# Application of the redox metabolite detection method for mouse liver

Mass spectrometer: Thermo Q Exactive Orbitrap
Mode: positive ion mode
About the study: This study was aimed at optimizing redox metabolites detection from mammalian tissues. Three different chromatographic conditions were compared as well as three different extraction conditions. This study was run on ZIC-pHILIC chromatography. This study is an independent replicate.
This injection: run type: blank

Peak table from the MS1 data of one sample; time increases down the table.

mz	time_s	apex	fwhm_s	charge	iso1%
346.310	265	3.1e4	14	-	-
81.045	265	3.0e4	72	-	-
416.045	265	2.8e4	29	-	-
557.451	265	2.6e4	26	-	-
344.034	265	2.4e4	17	-	-
89.071	266	2.7e4	39	-	-
154.086	266	2.7e4	11	-	-
211.097	266	2.6e4	32	-	-
483.409	268	3.1e4	12	-	-
238.165	268	3.0e4	23	-	-
408.368	268	3.0e4	11	-	-
496.421	268	3.0e4	24	-	-
600.468	268	2.9e4	66	-	-
361.222	268	2.6e4	69	-	-
439.382	268	2.5e4	27	-	-
198.113	268	2.4e4	27	-	-
905.833	268	2.3e4	11	-	-
346.032	268	2.3e4	14	-	-
698.253	268	2.2e4	15	-	-
156.077	269	2.5e4	15	-	-
166.107	269	2.5e4	45	-	-
364.136	271	2.8e4	69	-	-
220.178	271	2.6e4	33	-	-
153.132	271	2.6e4	15	-	-
220.133	271	2.6e4	29	-	-
334.338	272	3.1e4	50	-	-
209.103	274	3.0e4	42	-	-
72.081	274	2.6e4	29	-	-
342.170	274	2.3e4	9	-	-
212.149	276	2.8e4	21	-	-
139.988	276	2.6e4	45	-	-
213.149	276	2.5e4	21	-	-
238.180	277	2.9e4	11	-	-
293.196	277	2.7e4	29	-	-
452.394	277	2.5e4	27	-	-
206.089	277	2.3e4	18	-	-
211.206	277	2.1e4	12	-	-
251.090	279	2.2e4	6	-	-
306.264	280	2.4e4	14	-	-
148.112	280	2.3e4	9	-	-
535.265	280	2.0e4	15	-	-
262.246	282	2.6e4	12	-	-
165.113	282	2.5e4	17	-	-
133.101	282	2.5e4	39	-	-
396.916	282	2.3e4	12	-	-
154.123	282	2.2e4	11	-	-
163.112	283	3.0e4	24	-	-
416.215	283	2.8e4	30	-	-
229.143	283	2.3e4	23	-	-
284.331	285	2.8e4	72	-	-
170.154	285	2.6e4	23	-	-
270.315	286	3.1e4	35	-	-
410.186	286	2.4e4	15	-	-
112.039	286	2.3e4	17	-	-
236.149	286	2.3e4	18	-	-
179.092	288	3.0e4	45	-	-
111.092	288	2.7e4	18	-	-
473.264	288	2.5e4	47	-	-
258.243	288	2.0e4	14	-	-
836.767	289	3.0e4	17	-	-
441.297	289	3.0e4	12	-	-
182.190	289	2.9e4	100	-	-
292.284	289	2.8e4	83	-	-
225.196	291	2.9e4	60	-	-
112.076	291	2.3e4	17	-	-
225.149	291	2.1e4	12	-	-
208.154	291	2.0e4	14	-	-
186.113	292	2.7e4	18	-	-
439.382	292	2.5e4	11	-	-
251.090	292	2.0e4	17	-	-
128.071	294	3.0e4	51	-	-
452.394	294	2.8e4	27	-	-
315.253	294	2.8e4	39	-	-
539.164	295	2.9e4	106	-	-
476.322	295	2.3e4	20	-	-
207.123	295	2.1e4	14	-	-
175.097	295	2.0e4	18	-	-
149.096	295	2.0e4	14	-	-
663.453	297	2.3e4	41	-	-
832.239	300	2.8e4	35	-	-
156.077	300	2.5e4	24	-	-
410.186	301	2.2e4	20	-	-
194.154	303	2.5e4	15	-	-
319.078	303	2.5e4	20	-	-
529.421	304	2.9e4	21	-	-
233.211	304	2.5e4	33	-	-
496.421	304	2.4e4	21	-	-
483.409	304	2.2e4	14	-	-
460.269	306	2.8e4	12	-	-
212.149	306	2.5e4	39	-	-
223.064	306	2.4e4	14	-	-
396.916	306	2.3e4	29	-	-
310.222	306	2.0e4	12	-	-
200.128	306	1.8e4	8	-	-
162.984	307	2.8e4	18	-	-
236.149	307	2.5e4	54	-	-
329.159	307	2.4e4	17	-	-
154.123	307	2.3e4	18	-	-
355.224	309	2.8e4	12	-	-
408.368	309	2.8e4	75	-	-
